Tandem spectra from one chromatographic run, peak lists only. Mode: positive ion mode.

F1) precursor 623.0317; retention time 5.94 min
125.991 12
269.936 18
275.198 12
289.942 15
291.939 11
331.954 34
351.962 25
393.970 43
413.977 30
415.971 21
455.988 30
457.985 12
475.993 30
477.989 47
540.006 87
541.010 11
558.017 27
623.032 100

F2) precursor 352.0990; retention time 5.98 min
85.076 4
98.079 9
128.043 6
129.051 5
176.046 8
190.022 5
205.045 52
207.041 3
219.019 41
220.026 10
221.035 6
234.043 29
237.983 4
253.007 25
268.030 100
269.033 7
270.027 8
352.101 5

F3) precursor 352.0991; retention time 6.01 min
85.075 4
98.080 8
143.065 5
176.046 10
190.021 4
205.044 58
207.040 3
219.019 43
220.026 11
221.034 6
224.008 3
234.043 27
237.983 5
253.007 25
268.030 100
269.031 5
270.026 8
352.100 5

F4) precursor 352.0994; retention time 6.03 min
98.079 5
128.042 6
176.046 7
205.044 35
219.020 21
234.043 19
253.007 14
268.030 100
270.028 6

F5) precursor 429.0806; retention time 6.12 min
145.055 13
192.050 26
220.027 10
257.066 13
286.064 15
287.071 21
299.074 15
300.080 27
303.054 16
304.065 10
332.053 15
333.060 9
334.067 25
335.041 22
350.063 100
363.067 18
381.078 24
429.080 48

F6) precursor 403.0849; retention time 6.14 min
136.061 100
137.062 14
205.045 20
219.019 15
222.042 3
234.043 12
253.006 8
268.030 43
401.068 6

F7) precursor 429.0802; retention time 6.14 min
145.055 15
192.050 23
220.027 9
257.067 13
270.073 8
286.066 14
287.072 18
299.073 12
300.081 28
303.055 14
332.053 17
333.061 11
334.069 21
335.040 20
350.063 100
363.066 20
381.078 24
429.081 46

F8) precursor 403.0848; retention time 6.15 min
136.061 100
137.061 16
205.044 20
219.019 14
220.027 4
234.043 11
253.008 8
268.031 45
270.026 3

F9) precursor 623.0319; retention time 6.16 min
125.991 11
269.935 10
289.944 19
290.929 13
331.954 30
351.960 18
353.957 10
393.969 37
413.976 25
415.974 16
455.987 24
457.983 8
475.993 33
477.989 39
540.006 70
541.006 9
558.020 26
623.033 100

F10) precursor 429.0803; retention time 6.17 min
145.055 10
192.050 18
257.067 12
286.066 10
287.073 17
299.073 13
300.080 23
303.055 11
332.053 15
333.061 8
334.069 21
335.040 20
350.063 100
351.067 8
352.063 9
363.067 20
381.077 26
429.080 42

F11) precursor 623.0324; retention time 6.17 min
269.937 13
289.944 18
290.925 13
291.938 12
331.953 22
351.959 22
353.955 12
393.971 51
395.966 12
413.974 28
415.973 23
455.985 24
457.981 12
475.995 40
477.990 47
540.006 95
558.017 41
623.030 100

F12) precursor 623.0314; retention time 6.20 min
125.991 8
269.937 11
289.943 15
290.926 12
311.947 8
331.953 24
351.961 19
393.971 39
395.967 8
413.975 28
415.973 20
455.988 29
457.984 10
475.995 28
477.989 41
540.006 75
558.016 31
623.032 100

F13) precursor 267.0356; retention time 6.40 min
114.027 58
115.004 9
115.035 13
128.044 11
129.051 29
143.026 28
157.042 11
158.048 10
162.031 21
172.024 37
173.032 11
176.056 8
186.039 10
187.047 8
191.029 100
215.037 20
220.027 97
249.026 63

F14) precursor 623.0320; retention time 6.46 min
125.991 14
269.937 14
289.942 17
290.927 15
291.938 11
329.959 11
331.953 30
333.950 11
351.960 18
393.970 50
413.979 31
415.975 19
455.987 24
475.992 34
477.990 50
540.007 75
558.015 27
623.032 100

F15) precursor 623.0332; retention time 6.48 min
125.991 14
269.937 11
287.947 10
289.945 16
290.930 11
331.952 29
333.951 10
351.960 19
373.964 12
393.970 39
413.977 32
415.972 18
455.988 25
475.995 29
477.989 44
540.007 87
558.017 24
623.031 100

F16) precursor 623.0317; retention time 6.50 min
125.991 15
269.936 13
287.948 12
289.943 16
290.927 10
331.953 21
351.960 14
353.955 10
393.971 42
413.978 27
415.974 24
455.987 41
475.993 31
477.991 45
540.007 72
541.010 10
558.017 24
623.032 100

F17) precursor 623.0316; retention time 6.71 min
125.991 11
269.937 12
289.944 14
290.929 11
291.937 12
331.953 29
351.961 22
373.964 10
393.970 40
413.976 35
415.972 18
455.988 30
475.994 43
477.987 45
540.006 76
541.007 12
558.015 29
623.030 100

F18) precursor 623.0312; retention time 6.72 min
125.992 9
269.935 10
289.944 17
290.929 10
331.953 19
333.950 8
351.959 14
393.971 27
395.973 11
413.979 18
415.972 21
455.989 19
457.984 10
475.993 27
477.988 38
540.007 70
558.017 23
623.031 100

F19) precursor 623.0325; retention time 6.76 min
269.937 11
274.931 11
289.942 21
290.927 9
291.938 11
331.954 20
333.948 9
351.961 18
393.969 41
413.977 28
415.973 21
455.988 28
475.994 31
477.991 37
540.006 81
541.010 10
558.018 28
623.032 100

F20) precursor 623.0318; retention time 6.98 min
125.991 11
267.942 7
269.936 13
289.944 16
291.940 8
331.955 20
351.959 13
373.964 9
393.970 37
413.976 25
415.972 17
455.987 28
475.993 27
477.990 40
540.007 79
558.017 28
623.032 100

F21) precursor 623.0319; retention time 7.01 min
269.936 8
287.945 9
289.943 14
290.928 11
291.939 11
331.954 19
351.959 18
353.954 9
373.966 9
393.972 39
413.978 21
415.973 21
455.989 25
475.994 27
477.990 37
540.005 69
558.016 27
623.031 100

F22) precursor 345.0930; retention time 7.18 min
166.078 7
235.099 3
236.109 5
269.085 9
297.081 5
298.085 100
300.082 3
316.095 25
327.083 30
345.093 39

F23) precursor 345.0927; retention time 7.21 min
166.078 6
235.099 4
236.106 5
265.103 3
269.086 7
297.079 5
298.085 100
299.086 3
300.078 3
316.095 29
327.083 31
345.094 34

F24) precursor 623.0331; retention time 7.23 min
125.991 13
269.935 13
287.951 12
289.943 20
290.927 13
331.954 27
351.961 17
393.969 52
395.967 11
413.976 29
415.973 24
455.990 28
475.995 36
477.989 37
540.008 79
558.014 30
623.032 100

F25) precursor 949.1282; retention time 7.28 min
238.039 6
378.040 5
379.049 4
391.046 3
395.048 4
396.052 72
397.053 5
398.048 8
409.054 22
410.061 4
411.053 3
426.060 3
427.065 31
429.061 3
474.065 5
475.068 100
476.068 9
477.064 14

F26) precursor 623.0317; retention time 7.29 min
269.937 14
289.943 13
291.938 9
331.953 22
333.951 10
351.959 13
393.971 45
413.977 22
415.973 20
455.988 21
475.992 25
477.989 37
540.006 73
541.008 10
558.015 23
623.032 100

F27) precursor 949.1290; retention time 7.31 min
238.038 5
362.060 2
378.043 8
379.048 5
391.044 4
395.047 5
396.051 75
397.053 5
398.047 7
409.054 22
410.061 6
427.065 35
429.060 4
474.065 6
475.068 100
476.071 9
477.064 15

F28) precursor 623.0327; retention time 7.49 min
125.991 16
269.938 15
289.942 15
290.926 13
291.942 13
331.954 28
351.959 14
393.972 42
413.976 32
415.972 16
455.990 34
457.985 13
475.994 34
477.991 46
540.006 74
541.010 13
558.020 32
623.033 100

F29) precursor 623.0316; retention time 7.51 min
125.991 11
269.936 9
289.945 17
290.928 10
291.940 10
292.924 8
331.954 26
351.958 14
393.970 36
413.977 27
415.972 23
455.986 21
457.986 9
475.995 22
477.991 42
540.006 72
558.017 26
623.031 100

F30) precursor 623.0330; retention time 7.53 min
125.991 11
269.937 17
274.932 11
287.947 12
289.943 22
331.955 24
351.960 23
353.956 11
393.969 44
413.977 23
415.972 19
455.988 29
475.994 31
477.991 42
540.006 68
541.007 11
558.017 32
623.031 100

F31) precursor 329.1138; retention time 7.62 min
85.076 5
253.107 100
254.110 88
255.112 12
264.094 9
282.105 10
311.103 38
329.114 71

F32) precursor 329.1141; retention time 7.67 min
225.113 4
253.107 91
254.110 85
255.110 9
264.094 10
282.104 11
311.103 45
312.107 6
329.113 100

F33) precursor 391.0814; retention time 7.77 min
282.095 8
285.080 10
297.079 8
298.085 10
300.048 5
311.092 10
315.074 10
344.072 64
373.070 16
391.081 100

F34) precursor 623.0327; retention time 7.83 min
125.991 15
269.936 12
287.950 10
289.942 20
290.928 11
331.955 22
351.960 15
393.971 43
413.976 27
415.973 17
455.989 29
457.982 9
475.994 23
477.989 43
540.006 65
541.010 10
558.016 25
623.032 100

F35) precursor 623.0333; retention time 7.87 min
125.992 11
269.937 11
287.950 8
289.944 13
290.927 13
309.953 10
331.954 16
351.960 14
393.969 35
413.976 22
415.973 21
455.989 24
457.985 8
475.993 23
477.989 38
540.005 68
558.016 23
623.031 100

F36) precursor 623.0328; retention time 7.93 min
125.992 13
274.932 8
289.945 14
290.927 11
311.948 9
329.956 12
331.954 27
351.961 15
393.970 34
413.976 24
415.973 19
455.988 25
475.993 31
477.989 39
540.006 66
541.009 9
558.018 25
623.031 100

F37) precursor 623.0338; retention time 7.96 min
125.991 12
269.936 10
289.942 13
290.928 10
291.938 12
331.953 23
351.960 19
353.954 9
393.971 45
413.975 26
415.974 18
455.989 21
475.994 22
477.989 35
540.006 71
541.012 8
558.016 20
623.032 100

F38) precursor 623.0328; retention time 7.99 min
125.991 9
269.938 12
289.943 18
290.928 14
331.953 26
351.960 21
353.956 10
393.970 44
395.964 11
413.978 21
415.974 17
455.987 26
457.981 14
475.993 32
477.990 37
540.007 81
558.017 38
623.032 100

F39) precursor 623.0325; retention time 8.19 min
125.990 12
269.937 15
287.948 10
289.944 16
311.947 10
329.959 11
331.953 18
333.950 13
351.960 16
393.970 35
413.977 19
415.973 17
455.987 26
475.992 34
477.989 46
540.008 77
558.015 23
623.031 100

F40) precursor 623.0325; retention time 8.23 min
125.990 7
269.937 8
287.947 8
289.943 12
290.929 9
311.948 8
331.954 24
351.962 14
373.962 8
393.971 32
413.977 17
415.971 17
455.988 24
475.993 21
477.990 35
540.006 63
558.019 29
623.031 100

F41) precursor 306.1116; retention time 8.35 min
85.076 13
130.066 9
145.041 8
162.030 6
174.041 12
175.049 9
188.055 32
189.062 6
191.030 5
220.026 13
222.043 100
224.039 10
224.120 10
257.100 19

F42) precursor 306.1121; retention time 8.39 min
85.076 20
98.080 8
114.027 8
130.066 14
143.025 10
145.042 12
162.031 17
174.039 18
175.047 13
188.055 41
189.063 9
191.030 18
220.027 15
222.043 100
224.039 7
224.121 17
257.100 32
304.096 9

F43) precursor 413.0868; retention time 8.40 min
176.055 14
242.085 8
243.099 8
257.068 9
259.083 13
272.086 7
276.073 8
286.064 6
287.072 7
288.080 11
289.088 11
300.079 6
301.088 7
305.070 25
334.068 100
336.073 8
347.071 20
365.082 9

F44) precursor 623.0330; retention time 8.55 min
125.991 12
269.935 16
289.941 19
291.937 9
311.946 9
331.954 24
351.960 17
393.971 43
413.978 24
415.973 21
455.986 26
475.993 29
477.989 42
540.006 68
541.008 12
558.018 32
623.032 100

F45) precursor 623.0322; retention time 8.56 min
125.990 8
289.943 15
329.957 7
331.954 28
333.950 9
351.958 13
393.970 41
395.965 10
413.977 17
415.971 16
455.988 22
475.994 26
477.989 30
540.006 71
541.009 11
558.017 28
623.031 100

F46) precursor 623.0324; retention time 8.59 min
125.990 14
289.942 17
290.927 13
291.939 10
329.959 9
331.952 29
351.960 23
353.958 14
393.971 44
413.976 23
415.972 21
455.989 28
475.993 29
477.991 37
540.006 78
541.009 13
558.015 33
623.032 100

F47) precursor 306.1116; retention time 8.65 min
85.076 89
86.078 5
98.079 7
101.024 5
116.043 7
130.067 58
145.041 18
174.040 53
175.047 7
176.056 5
177.064 11
178.071 34
191.029 5
193.045 12
222.043 100
224.039 6
257.100 4
306.112 33

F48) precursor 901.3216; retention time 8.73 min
331.131 13
377.091 6
387.193 22
388.198 6
395.101 31
396.103 4
433.154 14
451.164 100
452.168 20
901.321 30

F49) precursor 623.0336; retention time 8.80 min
125.992 11
269.936 11
287.948 12
289.943 17
291.939 9
331.954 22
351.962 12
353.955 13
393.970 46
395.968 10
413.977 22
415.974 20
455.986 21
475.994 27
477.989 40
540.007 68
558.016 28
623.030 100

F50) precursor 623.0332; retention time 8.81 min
269.938 16
289.945 14
290.929 11
291.939 11
331.955 25
351.959 19
393.970 34
413.977 25
415.974 19
455.988 26
475.994 29
477.989 45
540.008 77
541.007 13
558.017 30
623.031 100

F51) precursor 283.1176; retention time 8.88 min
91.054 11
119.049 100
120.053 11
283.118 5

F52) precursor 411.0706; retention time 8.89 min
204.032 12
287.067 8
331.042 11
332.052 5
396.047 6
411.070 100

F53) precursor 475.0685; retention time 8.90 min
330.036 7
344.053 17
345.063 11
346.069 95
347.070 6
348.066 7
363.018 10
376.021 11
378.041 30
379.008 11
379.048 15
380.055 10
394.032 8
396.051 100
397.055 9
398.047 8
409.054 17
475.069 13

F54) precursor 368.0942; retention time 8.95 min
85.076 54
98.080 9
149.026 6
173.036 22
174.043 6
178.026 21
189.024 7
193.008 8
202.034 7
207.023 33
208.030 5
220.999 5
222.006 100
224.003 6
236.022 38
237.029 29
284.025 69
368.095 44

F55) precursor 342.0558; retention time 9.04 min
81.070 3
85.101 4
95.085 5
109.102 4
183.175 6
192.039 4
231.049 17
232.056 11
240.232 100
241.235 8
248.051 4
262.013 11
263.019 4
277.048 5
278.056 4
279.052 8
324.045 10
342.056 6

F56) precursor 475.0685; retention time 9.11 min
286.052 12
344.051 20
345.062 13
346.069 92
347.034 16
360.998 10
363.018 9
376.021 36
378.041 31
379.008 29
379.047 19
380.056 17
394.032 25
396.051 100
397.054 11
398.048 10
409.055 57
475.068 39

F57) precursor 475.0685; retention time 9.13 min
286.053 8
344.051 12
345.061 9
346.069 64
347.034 10
376.020 26
378.041 20
379.007 19
379.048 12
380.054 12
394.031 18
396.051 100
397.054 9
398.048 10
409.054 56
411.053 6
427.066 8
475.069 35

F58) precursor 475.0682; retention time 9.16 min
286.052 8
344.052 16
346.069 67
347.034 10
363.017 7
376.021 26
378.041 23
379.008 19
379.048 12
380.054 13
394.032 20
396.051 100
397.054 9
398.047 12
409.055 61
411.049 7
427.064 7
475.068 37

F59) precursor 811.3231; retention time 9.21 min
409.163 100
410.165 20
411.169 3
425.141 57
426.144 12
427.139 4

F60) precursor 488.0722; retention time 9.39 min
130.068 6
145.041 11
174.040 15
175.049 6
178.071 5
188.055 25
222.043 100
224.039 6
288.067 8
320.042 5
346.065 26
349.039 15
378.037 63
380.032 6
393.059 19
422.059 15
440.069 55
442.065 6

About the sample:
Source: Burkholderia cenocepacia
Acquired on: impact II
Run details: method: positive mode, impact II; genotype: hmgA mutant (pyomelanin-producing); extract: ethyl acetate; medium: M9 minimal medium; strain: K56-2
Title: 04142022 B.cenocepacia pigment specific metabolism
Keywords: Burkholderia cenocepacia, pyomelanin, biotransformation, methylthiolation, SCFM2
